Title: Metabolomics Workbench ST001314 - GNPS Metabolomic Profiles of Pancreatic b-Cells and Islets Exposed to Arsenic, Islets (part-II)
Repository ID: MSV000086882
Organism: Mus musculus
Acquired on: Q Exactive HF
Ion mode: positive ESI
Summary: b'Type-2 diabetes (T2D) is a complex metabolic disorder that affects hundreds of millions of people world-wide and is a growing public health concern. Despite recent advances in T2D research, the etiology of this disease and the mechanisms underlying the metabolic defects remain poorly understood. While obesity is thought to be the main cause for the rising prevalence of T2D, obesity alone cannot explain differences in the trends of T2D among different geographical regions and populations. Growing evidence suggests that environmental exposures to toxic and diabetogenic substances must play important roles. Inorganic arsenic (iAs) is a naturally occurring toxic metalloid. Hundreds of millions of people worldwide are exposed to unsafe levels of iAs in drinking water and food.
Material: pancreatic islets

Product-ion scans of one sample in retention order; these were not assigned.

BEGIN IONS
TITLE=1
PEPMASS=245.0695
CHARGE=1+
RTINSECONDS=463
84.9595 14
157.0975 12
168.9249 7
183.9117 90
185.9274 10
195.0330 10
198.9888 17
199.0805 9
199.9431 33
201.9221 51
203.9383 25
212.9449 8
213.0459 49
213.9591 31
217.9532 55
219.9325 14
231.0576 100
231.9698 34
END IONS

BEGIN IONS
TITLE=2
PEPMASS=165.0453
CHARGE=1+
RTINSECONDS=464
84.9596 100
102.9702 13
116.9858 7
134.9963 6
END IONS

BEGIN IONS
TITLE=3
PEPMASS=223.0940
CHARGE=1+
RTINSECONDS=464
84.9596 42
102.9705 5
105.9353 9
145.9670 17
149.0233 7
149.9619 9
162.9961 13
163.0300 10
163.9769 17
167.9719 6
177.9638 18
177.9974 6
181.9878 5
191.0272 8
205.0850 5
208.9551 7
217.1185 10
223.0921 100
END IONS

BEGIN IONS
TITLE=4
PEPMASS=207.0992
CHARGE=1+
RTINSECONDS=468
84.9596 33
98.9594 20
100.9905 9
102.9699 8
128.9558 6
142.9489 13
146.9672 20
146.9958 12
147.9646 6
160.9600 18
164.9777 16
165.0073 20
174.9929 8
178.9568 36
183.0177 10
192.9660 24
193.0017 15
207.0998 100
END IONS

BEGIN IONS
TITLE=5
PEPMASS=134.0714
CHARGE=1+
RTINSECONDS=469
84.9596 100
88.0755 4
102.9702 17
120.9808 5
134.0708 15
END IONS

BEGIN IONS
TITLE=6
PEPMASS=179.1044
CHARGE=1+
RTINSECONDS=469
72.9372 30
84.9597 98
86.9543 37
88.9525 22
90.9473 44
102.9696 25
104.9633 60
118.9431 20
119.0181 84
122.9736 23
132.9571 81
132.9985 28
137.0967 21
146.9957 30
147.0186 26
150.9680 62
159.0132 23
179.1042 100
END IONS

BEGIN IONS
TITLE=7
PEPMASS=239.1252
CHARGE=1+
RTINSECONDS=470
84.9601 35
89.0601 13
90.9769 15
176.9524 14
181.0858 12
181.9163 18
193.0027 10
194.9614 42
197.0138 26
206.9630 21
207.0968 92
221.1162 28
224.9296 12
224.9716 100
225.9402 12
END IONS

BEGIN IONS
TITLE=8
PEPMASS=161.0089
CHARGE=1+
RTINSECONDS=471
88.0212 8
96.9375 25
113.0187 15
114.9484 16
115.0145 100
116.9655 14
119.0155 7
127.0347 44
129.0302 88
130.9813 9
132.9582 28
133.0250 21
146.9729 19
146.9930 36
147.0175 11
147.0403 9
159.0129 52
161.0105 10
END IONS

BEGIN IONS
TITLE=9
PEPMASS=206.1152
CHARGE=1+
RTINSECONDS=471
83.9296 12
84.9598 10
98.9594 6
102.9488 9
119.9504 9
127.9561 20
144.9593 10
145.9664 58
146.0810 8
159.9453 16
160.9596 6
163.9768 51
173.9618 8
177.9563 100
178.9576 11
181.9876 10
191.9707 85
206.1151 62
END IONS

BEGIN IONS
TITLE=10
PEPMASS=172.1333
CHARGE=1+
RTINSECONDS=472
80.9450 5
116.9660 10
130.9817 12
144.9976 7
156.9971 6
158.0170 14
159.0129 100
END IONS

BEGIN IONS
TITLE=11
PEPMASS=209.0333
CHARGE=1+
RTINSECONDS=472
84.9597 100
98.9866 6
102.9702 14
144.9905 10
162.9980 29
177.0090 5
END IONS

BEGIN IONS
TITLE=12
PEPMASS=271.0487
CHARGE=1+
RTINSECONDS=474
84.9592 10
105.0329 12
160.9904 8
179.0010 33
197.0118 100
200.9164 5
211.0276 6
215.0218 25
225.0059 27
225.9908 7
243.0159 16
256.9059 6
257.9054 5
END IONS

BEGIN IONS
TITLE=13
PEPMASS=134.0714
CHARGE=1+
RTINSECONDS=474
84.9596 100
88.0757 5
102.9701 17
120.9807 4
134.0707 14
END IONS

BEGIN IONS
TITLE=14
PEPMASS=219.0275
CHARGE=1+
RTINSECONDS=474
84.9594 4
156.9911 5
175.0010 16
186.9999 14
190.9946 18
205.0113 100
END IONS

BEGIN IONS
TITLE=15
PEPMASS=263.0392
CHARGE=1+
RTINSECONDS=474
80.9446 8
84.9598 26
105.0332 37
116.9664 14
144.9974 6
174.8998 12
192.9101 19
210.9214 5
213.0432 5
216.9513 17
217.0743 8
231.0114 19
231.0543 10
234.9638 14
248.8994 10
248.9661 19
249.0217 100
250.0234 6
END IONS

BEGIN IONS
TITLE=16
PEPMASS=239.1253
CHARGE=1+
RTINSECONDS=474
84.9595 14
105.0334 21
160.9930 6
179.0011 24
181.9168 6
194.9606 16
196.9709 5
197.0118 100
197.0509 7
206.9609 8
207.1008 20
208.9774 6
210.9538 7
211.9869 8
215.0223 25
217.1776 11
221.1161 7
224.9695 29
END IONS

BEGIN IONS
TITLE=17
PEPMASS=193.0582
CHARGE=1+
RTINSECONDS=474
55.9347 6
71.9292 7
72.9372 7
84.9596 100
89.9399 11
90.9477 8
102.9698 12
105.9347 45
107.9503 7
116.9847 6
123.9453 16
130.9644 5
134.9958 6
148.9754 13
149.9605 61
162.9976 5
163.9763 10
167.9714 26
END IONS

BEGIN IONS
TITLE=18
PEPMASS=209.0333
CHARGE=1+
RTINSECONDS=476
84.9597 100
98.9867 6
102.9702 15
144.9901 10
162.9985 29
177.0082 4
END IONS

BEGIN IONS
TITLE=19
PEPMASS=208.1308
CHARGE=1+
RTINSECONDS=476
84.9597 79
98.9864 5
102.9702 11
144.9900 8
162.9974 24
177.0074 4
181.0086 4
208.1310 100
END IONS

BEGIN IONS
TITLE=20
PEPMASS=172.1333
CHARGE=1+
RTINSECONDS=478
80.9451 4
116.9661 10
130.9818 12
144.9974 7
156.9973 6
158.0171 14
159.0130 100
END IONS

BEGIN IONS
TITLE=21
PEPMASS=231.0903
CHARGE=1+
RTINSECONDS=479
84.9596 27
154.9987 8
168.9748 11
169.0105 8
173.0056 9
183.9119 18
184.9690 14
185.0061 16
187.0202 17
198.9870 54
199.0227 26
199.0585 37
201.9218 11
203.0166 39
203.0568 8
213.0426 7
217.0315 82
217.0752 100
END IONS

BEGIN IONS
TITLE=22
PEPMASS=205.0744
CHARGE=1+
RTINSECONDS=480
164.0395 34
165.0428 100
166.0349 16
END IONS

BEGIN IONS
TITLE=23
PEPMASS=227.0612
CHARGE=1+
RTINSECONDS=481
68.9558 5
84.9597 49
90.9767 100
104.9484 6
134.9586 7
158.9639 14
168.9746 5
180.9677 8
182.9909 19
186.0229 9
186.9364 7
198.9546 5
203.9391 17
212.9648 16
213.0065 8
227.0605 29
END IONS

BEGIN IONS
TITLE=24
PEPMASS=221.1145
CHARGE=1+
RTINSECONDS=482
84.9595 27
90.9765 98
102.9711 4
106.0860 17
175.0283 9
180.0349 28
188.9682 5
189.0058 7
189.0443 4
192.9911 8
206.9321 5
206.9737 6
207.0121 10
221.1150 100
END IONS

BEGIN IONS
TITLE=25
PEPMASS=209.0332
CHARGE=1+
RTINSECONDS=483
84.9596 100
98.9866 6
102.9701 15
144.9905 12
162.9987 29
167.0405 7
168.0382 13
177.0082 4
181.0051 4
END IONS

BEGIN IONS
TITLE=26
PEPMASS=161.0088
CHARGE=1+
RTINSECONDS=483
88.0217 8
96.9376 25
105.0334 30
113.0191 14
114.9486 16
115.0145 100
116.9658 11
127.0346 44
129.0302 88
132.9581 27
133.0247 19
133.0641 34
146.9735 17
146.9937 32
147.0181 12
147.0461 8
159.0132 49
161.0111 9
END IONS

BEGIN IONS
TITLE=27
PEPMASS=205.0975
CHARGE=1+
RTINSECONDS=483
164.0396 41
165.0430 100
166.0353 17
END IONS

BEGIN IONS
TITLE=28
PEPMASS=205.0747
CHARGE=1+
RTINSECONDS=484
164.0396 38
165.0430 100
166.0354 14
END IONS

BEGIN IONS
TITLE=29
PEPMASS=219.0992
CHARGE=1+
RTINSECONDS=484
84.9596 5
156.9904 5
175.0011 17
187.0000 16
190.9948 16
205.0115 100
206.0128 4
219.1002 16
END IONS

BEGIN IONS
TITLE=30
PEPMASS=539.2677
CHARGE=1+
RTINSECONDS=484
59.9147 3
59.9222 1
481.2609 20
482.2658 2
539.2667 100
END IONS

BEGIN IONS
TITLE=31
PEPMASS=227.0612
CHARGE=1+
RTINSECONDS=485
84.9597 50
90.9765 100
102.9705 9
123.0806 8
130.9040 7
134.9584 12
148.9762 8
158.9652 10
168.9245 8
180.9653 9
182.9908 20
183.9125 6
184.9740 9
186.9354 12
203.9380 20
209.1145 8
212.9606 10
213.0021 16
END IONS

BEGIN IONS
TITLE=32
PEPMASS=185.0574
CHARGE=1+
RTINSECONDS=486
84.9596 9
88.9526 100
104.9482 9
106.9634 33
120.9787 10
124.9737 7
138.9894 12
152.9683 12
END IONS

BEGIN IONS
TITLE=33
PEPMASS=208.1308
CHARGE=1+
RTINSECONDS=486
84.9596 100
98.9865 6
102.9702 14
120.9808 5
144.9904 10
162.9986 28
166.0351 7
167.0397 16
177.0078 5
181.0047 4
208.1323 26
END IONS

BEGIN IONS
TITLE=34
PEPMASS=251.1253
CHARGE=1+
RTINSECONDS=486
84.9596 4
98.9845 14
163.1090 10
174.9547 7
188.9696 33
192.9636 14
204.9293 4
204.9661 6
205.0130 12
206.9797 97
207.9803 8
218.9806 36
220.9946 9
222.9768 7
236.9906 69
237.0738 4
237.9928 6
251.1270 100
END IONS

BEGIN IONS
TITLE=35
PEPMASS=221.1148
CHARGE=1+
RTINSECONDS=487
84.9596 11
90.9766 43
102.9691 2
106.0860 8
165.0903 2
174.9927 2
175.0268 2
175.1108 2
180.0339 7
189.0435 2
192.9874 3
207.0088 6
221.1130 100
END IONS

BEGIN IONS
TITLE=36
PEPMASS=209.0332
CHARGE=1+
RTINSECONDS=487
84.9595 100
98.9864 7
102.9700 14
144.9901 11
149.0120 4
162.9981 29
177.0079 5
181.0057 4
END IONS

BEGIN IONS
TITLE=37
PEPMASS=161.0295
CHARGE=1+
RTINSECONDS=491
88.0212 6
96.9377 22
113.0188 17
114.9485 15
115.0145 100
116.9656 11
119.0191 9
127.0346 42
129.0302 93
130.9805 7
132.9579 26
133.0253 19
133.0644 20
146.9732 16
146.9936 33
147.0182 11
147.0411 10
159.0131 42
END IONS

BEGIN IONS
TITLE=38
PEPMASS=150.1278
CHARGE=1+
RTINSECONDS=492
56.9424 7
72.9372 17
84.9597 94
85.9631 44
86.9544 24
86.9645 8
88.9684 21
90.9477 22
101.0084 10
102.9476 15
102.9701 11
104.9633 100
118.9789 21
119.0189 38
122.9739 27
136.9899 17
137.0280 8
150.1272 20
END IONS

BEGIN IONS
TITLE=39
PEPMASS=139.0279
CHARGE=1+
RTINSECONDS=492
74.0964 100
84.9598 27
88.9525 39
90.9519 5
102.9703 6
106.9628 8
111.0232 15
114.0890 14
125.0394 22
END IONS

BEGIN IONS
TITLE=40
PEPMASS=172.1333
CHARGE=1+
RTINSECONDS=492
80.9451 5
116.9660 10
130.9817 13
144.9972 8
156.9973 6
158.0170 14
159.0129 100
END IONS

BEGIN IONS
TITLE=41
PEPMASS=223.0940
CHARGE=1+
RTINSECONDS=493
84.9597 76
105.9344 20
145.9663 38
149.0227 15
149.9618 21
159.9823 13
162.9948 27
163.0280 22
163.9769 53
177.9642 49
177.9961 16
181.9877 12
191.0247 15
191.1038 36
195.9770 12
208.9548 12
209.0314 14
223.0919 100
END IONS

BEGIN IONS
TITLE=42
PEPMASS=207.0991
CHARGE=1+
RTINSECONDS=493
84.9595 34
98.9596 20
100.9912 9
142.9492 10
146.9671 16
146.9967 11
160.9609 24
164.9781 15
165.0073 17
165.0386 6
166.0357 100
174.9898 12
175.0284 7
178.9567 31
179.9534 6
183.0190 6
192.9726 21
193.0022 13
END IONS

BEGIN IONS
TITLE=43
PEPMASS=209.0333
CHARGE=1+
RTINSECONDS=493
84.9596 100
98.9866 6
102.9700 15
144.9901 10
162.9977 31
177.0109 5
177.0880 8
END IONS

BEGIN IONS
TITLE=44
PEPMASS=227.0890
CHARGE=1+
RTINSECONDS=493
84.9596 15
90.9765 25
102.9691 2
134.9581 4
148.9767 2
158.9624 5
168.9233 4
177.0877 2
180.9691 3
182.9887 7
185.9275 3
186.9347 5
195.0990 6
203.9387 9
212.9626 3
213.0019 4
213.0416 2
227.0872 100
END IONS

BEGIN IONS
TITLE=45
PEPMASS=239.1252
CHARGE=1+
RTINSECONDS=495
84.9595 19
89.0602 4
90.9770 3
102.9705 4
123.0419 4
155.0392 6
165.0901 9
173.0491 3
181.9149 5
193.0008 3
194.9610 12
206.9630 5
207.1010 10
211.0639 40
221.1179 6
224.9722 21
229.0745 5
239.1276 100
END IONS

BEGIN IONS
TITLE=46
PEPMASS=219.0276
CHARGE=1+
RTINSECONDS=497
84.9597 5
175.0011 17
186.9997 13
190.9940 16
205.0113 100
END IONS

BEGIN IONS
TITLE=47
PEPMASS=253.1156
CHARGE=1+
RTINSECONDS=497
84.9598 100
90.9766 20
98.9842 45
123.0420 15
160.9244 17
173.0132 26
190.9662 24
194.9609 17
206.9270 32
208.9761 51
210.1102 16
220.9781 19
221.1157 11
224.9339 37
225.0794 13
236.0903 34
238.9445 31
238.9922 32
END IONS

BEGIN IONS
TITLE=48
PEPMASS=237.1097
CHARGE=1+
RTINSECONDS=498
84.9597 9
90.9754 6
123.0415 25
162.9998 5
174.9539 18
188.9682 7
190.9476 9
190.9937 21
192.9636 62
193.9627 6
204.9621 32
205.0089 14
206.9797 20
208.9597 19
218.9764 7
222.9743 100
223.9742 12
237.1061 70
END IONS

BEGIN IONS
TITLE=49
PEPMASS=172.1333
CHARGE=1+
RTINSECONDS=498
80.9451 5
116.9660 10
130.9817 12
144.9973 7
156.9972 7
158.0170 14
159.0129 100
END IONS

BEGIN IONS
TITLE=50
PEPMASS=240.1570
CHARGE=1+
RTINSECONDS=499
84.9600 6
177.0889 31
181.0488 6
181.9176 6
199.9278 4
209.1145 75
209.1588 3
212.0690 5
217.1600 7
225.9467 3
226.9547 5
240.1592 100
END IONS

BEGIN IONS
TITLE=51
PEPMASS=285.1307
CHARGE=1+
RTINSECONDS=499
84.9597 58
102.9708 5
123.0415 5
155.0018 14
155.0390 7
173.0118 18
183.0347 5
197.0783 5
201.0432 6
225.0807 18
238.9452 9
242.9297 11
253.0738 100
254.0772 5
256.8817 7
271.0853 68
271.1499 4
285.1304 71
END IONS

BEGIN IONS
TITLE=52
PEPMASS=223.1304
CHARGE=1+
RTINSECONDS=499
84.9597 12
90.9475 3
105.9345 3
127.9575 3
145.9673 6
149.0232 3
149.9618 4
162.9948 5
163.0291 5
163.9787 7
177.9633 8
177.9981 3
191.0244 5
191.1039 63
191.9804 3
195.9777 4
208.9591 3
223.1321 100
END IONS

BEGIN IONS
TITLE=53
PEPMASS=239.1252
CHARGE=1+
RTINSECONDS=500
56.9654 4
84.9596 21
89.0603 5
90.9771 4
155.0391 3
165.0892 3
167.0378 3
181.9182 6
194.9636 8
206.9620 5
207.1022 11
208.9779 5
210.9572 4
211.0644 44
221.1177 6
224.9718 19
229.0781 8
239.1279 100
END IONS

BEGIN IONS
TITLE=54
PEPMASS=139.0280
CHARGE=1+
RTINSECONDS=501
74.0964 100
74.9305 5
84.9597 30
88.9525 51
96.0781 9
97.0637 4
102.9698 7
106.9631 7
111.0231 29
114.0894 19
121.0395 7
125.0388 30
END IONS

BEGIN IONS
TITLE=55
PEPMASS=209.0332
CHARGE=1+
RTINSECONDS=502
84.9597 100
98.9865 6
102.9702 14
144.9901 10
162.9985 27
177.0092 5
177.0883 8
END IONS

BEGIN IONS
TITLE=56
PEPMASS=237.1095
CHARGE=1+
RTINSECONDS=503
84.9591 9
90.9764 7
123.0413 7
174.9534 22
178.9463 5
188.9698 7
190.9503 6
190.9958 23
192.9639 64
193.9630 7
204.9639 33
205.0109 18
206.9803 21
208.9586 21
218.9813 10
222.9745 100
223.9739 8
237.1077 53
END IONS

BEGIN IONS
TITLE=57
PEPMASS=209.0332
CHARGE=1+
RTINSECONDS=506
84.9596 100
98.9864 6
102.9701 16
120.9808 4
144.9903 9
162.9986 30
177.0104 6
181.0069 4
END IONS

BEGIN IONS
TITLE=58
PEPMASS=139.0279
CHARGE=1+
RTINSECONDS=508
74.0963 100
84.9595 26
88.9525 40
90.9522 6
96.0781 7
102.9699 6
106.9631 9
111.0230 21
114.0889 19
120.9629 4
121.0392 5
125.0387 22
END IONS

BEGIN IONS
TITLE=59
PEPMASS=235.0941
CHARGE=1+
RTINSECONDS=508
56.9649 3
84.9589 5
100.9897 5
119.0005 6
145.0161 6
163.0272 19
177.0882 3
179.1043 4
181.0369 4
189.0079 3
189.0433 17
190.9694 5
191.9678 3
207.0539 42
220.0405 2
220.9798 9
221.9789 4
235.0921 100
END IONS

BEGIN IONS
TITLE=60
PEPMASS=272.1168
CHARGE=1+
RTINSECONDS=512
240.0904 31
258.1010 100
272.1157 7
END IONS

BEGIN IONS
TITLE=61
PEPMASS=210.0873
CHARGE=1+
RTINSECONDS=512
79.0547 17
81.0697 81
84.9596 100
85.9630 24
90.9474 18
102.9703 17
105.9343 17
127.9561 19
130.0240 36
145.9659 52
150.9697 19
151.0405 43
163.0006 17
163.9728 43
177.9935 20
179.1042 28
181.9888 15
192.1004 55
END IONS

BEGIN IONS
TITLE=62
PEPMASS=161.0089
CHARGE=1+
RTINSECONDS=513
96.9375 22
113.0189 16
114.9485 14
115.0145 100
116.9651 8
119.0188 8
127.0347 46
129.0304 92
130.9812 6
132.9585 23
133.0250 20
133.0648 6
146.9731 14
146.9930 26
147.0173 12
147.0410 9
159.0131 37
161.0095 7
END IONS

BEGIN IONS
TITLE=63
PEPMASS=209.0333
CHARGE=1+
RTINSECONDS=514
84.9596 100
98.9865 6
102.9701 15
144.9903 11
162.9989 29
177.0108 5
181.0050 4
END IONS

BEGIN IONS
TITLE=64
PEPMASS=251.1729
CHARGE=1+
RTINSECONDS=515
84.9597 3
98.9843 11
123.0408 7
163.0728 3
174.9537 4
188.9690 23
191.1051 3
192.9637 8
204.9650 5
205.0121 8
206.9794 61
207.9764 6
218.9805 20
220.9958 7
222.9749 4
236.9909 41
237.9920 5
251.1741 100
END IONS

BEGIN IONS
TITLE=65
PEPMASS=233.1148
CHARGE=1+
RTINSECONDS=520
62.9996 3
84.9597 7
109.0047 8
156.9921 3
171.0028 7
172.9499 4
173.0130 3
175.0014 9
182.9019 4
186.9646 3
187.0001 5
187.0320 4
189.0170 16
200.9819 2
201.0182 9
205.0104 24
219.0276 52
233.1139 100
END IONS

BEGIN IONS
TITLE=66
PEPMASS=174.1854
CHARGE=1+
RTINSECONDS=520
98.9594 17
114.9642 7
116.9661 6
117.9663 8
118.9626 4
130.9820 5
131.9821 10
132.0809 9
132.9788 7
145.9980 6
157.9985 6
159.0158 11
160.0141 100
160.9598 5
161.0102 54
END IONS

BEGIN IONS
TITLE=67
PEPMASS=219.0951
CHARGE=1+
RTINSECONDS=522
84.9595 2
165.0481 17
175.0011 4
177.0484 3
187.0001 4
190.9944 4
205.0114 27
219.0950 100
END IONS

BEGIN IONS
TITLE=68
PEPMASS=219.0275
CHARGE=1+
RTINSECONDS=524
84.9596 4
156.9909 4
165.0480 31
175.0013 17
177.0469 6
186.9995 16
190.9947 18
205.0114 100
END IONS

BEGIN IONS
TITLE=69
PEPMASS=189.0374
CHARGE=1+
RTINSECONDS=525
84.9597 87
92.9009 9
92.9497 100
102.9705 13
110.9587 21
116.0525 11
120.9804 8
124.9286 18
124.9737 8
142.9386 38
142.9857 8
143.9712 11
146.9928 9
156.9580 9
161.9810 12
174.9959 23
175.0269 10
189.0378 16
END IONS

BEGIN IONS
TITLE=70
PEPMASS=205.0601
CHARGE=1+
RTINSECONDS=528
83.9295 7
84.9597 15
96.9627 15
127.9560 16
140.9515 10
145.9666 36
158.9637 20
159.0146 11
159.9456 12
163.0023 9
163.0324 9
163.9767 23
164.0401 94
172.9852 15
176.9796 8
177.9564 51
190.9960 100
191.9711 48
END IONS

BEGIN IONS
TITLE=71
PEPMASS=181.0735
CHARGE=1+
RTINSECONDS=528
84.9595 15
86.9552 15
86.9645 6
90.9479 4
98.9840 100
104.9630 15
122.9735 5
127.0154 55
132.9028 5
132.9577 6
150.9686 10
155.0466 21
END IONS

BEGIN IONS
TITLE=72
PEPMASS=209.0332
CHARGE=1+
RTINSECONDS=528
84.9596 100
98.9866 6
102.9703 16
144.9904 10
162.9985 29
177.0082 5
181.0065 4
END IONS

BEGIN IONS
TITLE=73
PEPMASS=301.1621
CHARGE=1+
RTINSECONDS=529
84.9595 6
228.9075 5
242.1084 5
245.0464 5
268.9243 5
269.1356 100
286.9327 13
301.1616 85
END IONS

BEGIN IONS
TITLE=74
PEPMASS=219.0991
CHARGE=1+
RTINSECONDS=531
84.9592 2
165.0476 14
172.9847 2
175.0021 6
177.0477 2
187.0009 6
190.9952 6
203.1436 1
205.0116 31
219.0960 100
END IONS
